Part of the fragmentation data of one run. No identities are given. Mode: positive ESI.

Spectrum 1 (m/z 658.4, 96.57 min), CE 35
strong (>30%): 640.3
medium (5-30%): 517.4
weak (<5%): 512.3 641.4

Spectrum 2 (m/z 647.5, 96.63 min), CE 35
strong (>30%): 261.2 317.3 367.3 573.6 591.2 629.5
medium (5-30%): 243.3 299.2 311.0 321.2 339.3 351.2 359.2 369.3 395.2 571.5 572.9 611.6 628.8
weak (<5%): 201.1 233.3 281.3 349.3 409.5 587.3 589.4 601.5 603.7

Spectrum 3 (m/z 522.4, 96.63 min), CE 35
strong (>30%): 184.0 504.4

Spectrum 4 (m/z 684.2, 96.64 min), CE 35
strong (>30%): 341.1 429.0
medium (5-30%): 266.9 325.1 355.1 358.5
weak (<5%): 250.9 281.1 444.9

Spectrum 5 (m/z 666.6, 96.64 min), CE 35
strong (>30%): 525.4 599.1 648.4 649.4
medium (5-30%): 282.5 334.6 363.5 388.4 391.2 397.3 415.2 479.0 533.1 540.3 553.4 568.4 595.5 602.8 606.7 609.4 610.2 613.0 620.0 631.4 632.1 635.3 638.4 650.3

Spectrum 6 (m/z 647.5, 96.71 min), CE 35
strong (>30%): 261.1 317.3 367.3 573.5 591.4 629.7
medium (5-30%): 243.2 311.2 321.2 339.3 349.3 368.4 369.3 395.1 589.6 611.5 628.9
weak (<5%): 289.4 293.2 323.2 351.2 479.0 497.3 509.6 571.6 601.0 613.3

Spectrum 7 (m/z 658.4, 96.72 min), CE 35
strong (>30%): 640.3
medium (5-30%): 517.4

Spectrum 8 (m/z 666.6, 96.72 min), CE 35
strong (>30%): 568.4 648.3
medium (5-30%): 299.5 336.5 346.0 349.2 356.1 401.2 420.5 489.8 513.2 525.2 537.1 545.4 552.9 554.8 558.3 574.3 577.4 581.5 599.4 606.3 607.9 610.1 617.6 634.5 635.4 649.3

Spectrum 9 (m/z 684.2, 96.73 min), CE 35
strong (>30%): 341.0 429.0
medium (5-30%): 325.1 355.1 358.5
weak (<5%): 267.0 281.2 444.9 665.5 666.5

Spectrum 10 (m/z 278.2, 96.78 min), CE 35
strong (>30%): 243.2 261.1
medium (5-30%): 163.0 177.1
weak (<5%): 123.0 135.1 137.0 149.1 156.0 170.1 173.1 182.1 187.1 222.1

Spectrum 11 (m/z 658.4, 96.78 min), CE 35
strong (>30%): 640.4
medium (5-30%): 517.3

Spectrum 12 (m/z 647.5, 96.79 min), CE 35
strong (>30%): 243.3 261.3 317.3 367.3 573.6 591.3 629.5
medium (5-30%): 267.3 291.4 299.1 311.1 351.4 369.2 395.2 409.5 460.8 535.4 559.2 585.6 589.4 603.9 611.8 630.6
weak (<5%): 295.2 489.3 503.4 583.2 605.7

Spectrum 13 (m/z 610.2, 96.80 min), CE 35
strong (>30%): 355.0
medium (5-30%): 221.0 266.9 280.9 592.5
weak (<5%): 370.9 576.9 591.4

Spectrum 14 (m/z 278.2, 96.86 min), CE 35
strong (>30%): 243.2 261.1
medium (5-30%): 163.1 177.0
weak (<5%): 123.0 135.0 137.1 149.0 151.1 156.1 170.0 173.1 182.1 184.1 187.1 196.1 222.1

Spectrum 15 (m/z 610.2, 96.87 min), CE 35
strong (>30%): 355.1
medium (5-30%): 221.0 267.0 281.1 592.4
weak (<5%): 371.0 549.3 591.3

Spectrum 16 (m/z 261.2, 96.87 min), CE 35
strong (>30%): 135.0 149.1 243.3
medium (5-30%): 80.9 90.9 92.9 94.9 105.0 106.9 109.0 119.0 120.9 130.9 133.1 145.0 147.0 153.0 159.1 161.1 163.0 173.0 175.1 177.2 187.1 201.1 233.2
weak (<5%): 179.2 215.1

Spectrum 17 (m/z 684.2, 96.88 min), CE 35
strong (>30%): 341.0 429.0 430.0
medium (5-30%): 342.1 355.0 356.1 666.4 667.4
weak (<5%): 267.0 281.2 325.1 326.1 358.7

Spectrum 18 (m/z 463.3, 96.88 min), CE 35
strong (>30%): 349.4 405.3 445.3
medium (5-30%): 132.1 155.8 166.9 194.2 195.1 198.1 204.1 223.1 303.3 321.5 336.0 339.0 343.4 351.4 375.3 377.0 389.1 401.3 413.4 420.3 421.2 433.5 447.2 449.3 463.0

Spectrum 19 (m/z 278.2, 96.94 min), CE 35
strong (>30%): 243.1 261.1
medium (5-30%): 163.1 177.0
weak (<5%): 123.0 135.0 137.0 149.1 151.1 156.1 173.1 182.0 187.1 222.1

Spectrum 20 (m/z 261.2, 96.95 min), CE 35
strong (>30%): 134.9 149.1 243.2
medium (5-30%): 81.0 92.9 95.0 105.0 107.0 109.0 121.0 123.0 131.0 133.0 145.0 147.0 153.0 159.1 161.1 163.1 173.0 175.1 177.1 187.1 201.0 233.2
weak (<5%): 78.9 119.0 215.1

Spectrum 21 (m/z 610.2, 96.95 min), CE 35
strong (>30%): 355.1
medium (5-30%): 221.1 267.1 281.0 592.5
weak (<5%): 370.8 577.0

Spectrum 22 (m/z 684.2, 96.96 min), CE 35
strong (>30%): 341.0 429.0 430.0
medium (5-30%): 325.0 342.0 355.1 355.9 358.4 666.4
weak (<5%): 221.0 250.9 281.2

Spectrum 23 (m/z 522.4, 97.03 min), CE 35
strong (>30%): 184.0 504.5

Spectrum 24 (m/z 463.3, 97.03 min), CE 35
strong (>30%): 349.3 417.3 445.4
medium (5-30%): 135.1 195.1 227.0 257.4 261.0 275.0 277.3 313.2 315.4 337.4 351.1 355.4 357.1 359.0 363.3 368.1 373.2 375.3 377.2 386.5 403.5 413.5 419.2 435.4 446.9

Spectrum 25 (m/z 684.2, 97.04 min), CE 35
strong (>30%): 341.0 342.1 429.0 430.0
medium (5-30%): 325.0 355.0 356.1 667.3
weak (<5%): 221.1 250.9 267.1 281.1 326.1 358.8

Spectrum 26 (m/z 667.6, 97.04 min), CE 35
strong (>30%): 429.0 649.3
medium (5-30%): 336.4 337.3 355.1 368.8 371.4 389.3 415.3 439.3 445.3 477.3 485.9 505.1 551.5 564.4 569.4 575.2 579.4 593.3 607.0 608.5 624.4 625.2 631.6 635.2 637.4 650.2

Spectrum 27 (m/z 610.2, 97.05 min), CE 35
strong (>30%): 355.1 356.1
medium (5-30%): 220.9 267.0 268.0 281.1 282.1 370.9 371.9 592.5 593.6
weak (<5%): 206.9 222.1 250.8 561.4

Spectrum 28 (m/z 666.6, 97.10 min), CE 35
strong (>30%): 648.4
medium (5-30%): 307.2 359.3 422.4 502.1 515.2 525.5 544.0 555.4 556.9 568.5 571.3 573.7 581.6 595.8 599.5 606.4 608.6 610.4 613.5 617.3 620.3 630.4 634.4 635.3 637.3 642.9 649.6

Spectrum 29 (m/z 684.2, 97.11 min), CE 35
strong (>30%): 341.1 429.0
medium (5-30%): 267.1 325.1 355.1
weak (<5%): 358.8 445.0

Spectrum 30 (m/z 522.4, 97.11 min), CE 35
strong (>30%): 184.0 504.4

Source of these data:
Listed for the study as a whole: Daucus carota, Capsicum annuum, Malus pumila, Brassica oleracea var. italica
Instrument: LTQ-FT (Thermo Fisher Scientific)
Sample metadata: isolate: KDRI2022_SE62_KP002; tissue: stalk and floret; organism: Brassica oleracea var. italica
Study: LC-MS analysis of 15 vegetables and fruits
